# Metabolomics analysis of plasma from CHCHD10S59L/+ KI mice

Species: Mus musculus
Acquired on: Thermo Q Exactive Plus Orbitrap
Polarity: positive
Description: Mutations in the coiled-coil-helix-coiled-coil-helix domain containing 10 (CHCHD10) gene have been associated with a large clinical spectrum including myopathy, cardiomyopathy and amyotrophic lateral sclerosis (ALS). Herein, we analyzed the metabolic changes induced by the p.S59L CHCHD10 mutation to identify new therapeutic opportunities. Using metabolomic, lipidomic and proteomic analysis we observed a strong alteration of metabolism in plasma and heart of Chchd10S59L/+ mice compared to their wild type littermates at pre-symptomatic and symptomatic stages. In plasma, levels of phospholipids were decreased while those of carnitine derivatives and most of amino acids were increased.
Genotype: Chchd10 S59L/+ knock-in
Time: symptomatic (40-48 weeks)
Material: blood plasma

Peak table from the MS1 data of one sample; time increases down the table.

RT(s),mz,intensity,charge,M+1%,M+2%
780,100.076,3.3e5,-,-,-
781,112.076,5.6e5,-,-,-
783,86.061,5.9e5,-,-,-
783,130.159,3.0e5,-,-,-
783,141.959,6.4e5,-,-,-
784,157.170,1.4e6,-,-,-
785,74.097,8.5e5,-,-,-
785,114.092,5.5e5,-,-,-
788,61.041,5.0e5,-,-,-
788,95.061,7.8e5,1,6,-
789,112.087,2.1e6,1,6,22
791,382.164,7.5e5,1,18,-
791,61.041,4.9e5,-,-,-
792,400.211,1.0e6,1,18,3
792,244.166,6.2e5,-,-,-
792,72.082,4.0e5,-,-,-
793,219.098,1.2e6,1,10,-
794,104.108,4.4e5,-,-,-
794,113.108,3.8e5,-,-,-
794,120.102,3.5e5,-,-,-
800,427.742,4.4e5,2,54,-
801,61.041,4.8e5,-,-,-
803,112.076,5.4e5,-,-,-
804,384.179,3.5e5,1,18,-
806,114.092,5.2e5,-,-,-
806,120.102,3.6e5,-,-,-
806,370.164,3.2e5,1,19,-
809,125.987,5.1e5,-,-,-
809,61.041,4.8e5,-,-,-
812,368.148,5.7e5,1,16,-
813,72.082,4.2e5,1,8,-
813,372.143,5.5e5,1,16,-
814,114.092,5.4e5,-,-,-
815,61.041,4.7e5,-,-,-
815,70.066,4.2e5,-,-,-
815,158.093,3.1e5,-,-,-
815,86.061,5.7e5,-,-,-
816,412.175,4.9e5,1,18,-
817,288.156,1.5e6,1,11,-
817,141.959,5.3e5,-,-,-
818,353.011,4.2e5,-,-,-
818,119.090,3.7e5,-,-,-
818,384.179,3.6e5,1,17,-
820,86.061,5.1e5,-,-,-
823,61.041,5.0e5,-,-,-
824,72.082,3.5e5,-,-,-
826,61.041,4.4e5,-,-,-
828,61.041,4.8e5,-,-,-
831,72.082,3.6e5,-,-,-
832,114.092,4.7e5,-,-,-
832,100.076,3.7e5,-,-,-
833,357.151,3.6e5,-,-,-
837,146.981,4.1e5,-,-,-
837,72.082,3.5e5,-,-,-
838,158.154,4.5e5,-,-,-
838,112.076,5.9e5,-,-,-
838,61.041,4.9e5,-,-,-
840,70.066,3.7e5,-,-,-
842,144.983,9.6e5,-,-,-
845,120.102,3.7e5,-,-,-
845,72.082,3.6e5,-,-,-
846,74.061,5.2e5,-,-,-
846,61.041,4.7e5,-,-,-
846,100.076,3.4e5,-,-,-
847,147.113,9.2e5,-,-,-
848,141.959,6.8e5,-,-,-
848,61.041,4.8e5,-,-,-
850,113.964,3.4e5,-,-,-
851,185.056,1.2e6,-,-,-
852,558.796,3.9e5,2,58,-
856,332.040,7.5e5,1,11,43
856,70.066,5.2e5,-,-,-
857,133.098,7.2e5,1,6,-
858,61.041,4.8e5,-,-,-
858,120.102,3.4e5,-,-,-
859,288.156,1.7e6,1,14,-
860,100.076,3.6e5,-,-,-
861,120.102,3.6e5,-,-,-
862,120.102,3.4e5,-,-,-
863,100.076,3.4e5,-,-,-
867,572.811,9.4e5,2,68,-
868,86.061,6.2e5,1,6,-
868,70.066,3.5e5,-,-,-
872,240.100,7.4e5,1,9,-
873,61.041,4.9e5,-,-,-
875,571.803,3.8e5,-,-,-
876,72.082,4.0e5,-,-,-
877,84.082,1.1e6,-,-,-
877,148.116,5.6e5,-,-,-
879,113.964,3.3e5,-,-,-
880,100.076,3.6e5,-,-,-
880,119.090,4.0e5,-,-,-
881,203.151,6.1e5,1,10,-
882,558.795,1.7e6,2,65,-
884,316.729,3.6e5,2,37,-
884,61.041,5.0e5,-,-,-
885,70.066,3.7e5,-,-,-
887,102.092,3.8e5,1,8,-
892,113.964,3.2e5,-,-,-
893,120.102,3.8e5,-,-,-
895,113.964,3.0e5,-,-,-
895,120.102,3.3e5,-,-,-
901,119.090,4.1e5,-,-,-
902,203.151,1.6e6,1,10,-
902,102.092,3.6e5,-,-,-
904,124.087,4.8e5,-,-,-
905,72.082,5.7e5,1,6,-
906,102.092,3.6e5,-,-,-
907,170.093,1.1e6,1,9,-
910,184.170,3.5e5,-,-,-
914,120.102,3.6e5,-,-,-
914,124.087,5.3e5,-,-,-
914,70.066,3.5e5,-,-,-
915,114.092,5.3e5,-,-,-
917,544.780,4.0e5,1,22,-
919,102.092,3.8e5,-,-,-
921,60.045,4.5e5,-,-,-
922,104.071,2.9e5,-,-,-
924,61.041,4.9e5,-,-,-
924,161.129,1.5e6,1,9,-
925,74.061,5.4e5,-,-,-
925,124.087,4.2e5,-,-,-
927,119.090,3.8e5,-,-,-
928,102.056,6.9e5,-,-,-
928,113.964,4.5e5,-,-,-
929,114.092,5.0e5,-,-,-
930,120.102,3.8e5,-,-,-
930,276.005,9.3e5,-,-,-
931,124.087,3.7e5,-,-,-
932,178.091,3.5e5,1,17,-
934,530.764,5.3e5,-,-,-
935,531.266,3.0e5,-,-,-
935,100.076,3.6e5,-,-,-
936,61.041,4.8e5,-,-,-
938,404.177,1.2e6,1,21,-
943,302.726,4.2e5,2,42,-
946,113.964,4.4e5,-,-,-
947,170.093,2.1e6,1,8,-
947,61.041,4.7e5,-,-,-
948,70.066,3.3e5,-,-,-
949,61.041,5.1e5,-,-,-
951,72.082,5.5e5,-,-,-
952,195.123,3.1e5,-,-,-
952,70.066,3.0e5,-,-,-
953,61.041,4.7e5,-,-,-
960,100.076,3.5e5,-,-,-
961,61.041,4.6e5,-,-,-
966,120.102,3.7e5,-,-,-
967,61.041,4.8e5,-,-,-
970,120.102,3.7e5,-,-,-
970,102.092,3.3e5,-,-,-
973,72.082,3.6e5,-,-,-
975,61.041,4.9e5,-,-,-
975,112.076,5.7e5,-,-,-
977,508.829,9.9e5,1,19,25
978,488.824,1.3e6,1,13,-
978,129.066,7.2e5,-,-,-
978,86.061,6.9e5,-,-,-
978,489.807,6.6e5,-,-,-
978,467.803,6.4e5,1,18,87
978,507.846,6.0e5,1,16,-
978,116.082,5.5e5,-,-,-
978,71.061,5.4e5,-,-,-
978,97.040,5.2e5,-,-,-
978,114.092,5.1e5,-,-,-
978,125.987,4.8e5,-,-,-
978,468.818,4.3e5,-,-,-
978,449.791,4.3e5,1,19,88
978,100.076,4.2e5,-,-,-
978,81.046,4.2e5,-,-,-
978,484.829,4.1e5,1,20,-
978,97.077,3.2e5,-,-,-
978,223.989,1.9e6,-,-,-
978,453.786,1.8e6,1,10,-
978,299.890,1.4e6,1,10,59
978,186.957,1.3e6,-,-,-
978,162.113,1.2e6,1,6,-
978,512.824,1.1e6,1,12,-
978,128.951,1.1e6,-,-,-
978,169.978,1.1e6,-,-,-
978,144.102,9.4e5,-,-,-
978,158.962,8.4e5,-,-,-
978,119.090,8.3e5,1,6,-
978,113.964,8.1e5,-,-,-
978,181.989,7.2e5,-,-,-
978,69.046,7.1e5,-,-,-
978,200.973,6.9e5,-,-,-
978,143.959,6.9e5,-,-,-
978,204.124,6.8e5,1,8,-
978,291.013,6.5e5,-,-,-
978,140.996,6.4e5,-,-,-
978,116.972,6.3e5,-,-,-
978,74.072,6.1e5,-,-,-
978,199.988,5.7e5,-,-,-
978,306.893,5.7e5,-,-,-
978,138.055,4.9e5,-,-,-
978,72.045,4.9e5,-,-,-
978,114.067,4.8e5,-,-,-
978,280.868,4.8e5,-,-,-
978,158.118,4.7e5,-,-,-
